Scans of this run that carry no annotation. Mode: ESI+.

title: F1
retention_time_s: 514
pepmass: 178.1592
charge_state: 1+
MZ: [88.021, 89.963, 90.992, 91.054, 101.998, 113.964, 119.049, 131.974, 131.998, 149.985, 154.942, 159.969, 172.953, 178.159]
i: [65, 22, 15, 72, 17, 34, 156, 170, 18, 80, 18, 35, 23, 999]

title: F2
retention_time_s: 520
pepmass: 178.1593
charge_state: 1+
MZ: [79.906, 88.021, 89.964, 90.947, 91.054, 113.964, 119.049, 121.088, 131.974, 149.985, 157.094, 159.969, 172.952, 178.159]
i: [12, 21, 18, 18, 73, 23, 245, 12, 118, 49, 14, 14, 50, 999]

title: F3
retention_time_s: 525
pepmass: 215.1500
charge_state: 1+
MZ: [80.091, 84.960, 158.928, 176.938, 204.933, 215.154]
i: [55, 449, 247, 331, 213, 999]

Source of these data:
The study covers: Pseudomonas, Bacillus
Instrument: Q Exactive
Sample: time: 24 hours
Project: Pseud Bac timecourse
Accession: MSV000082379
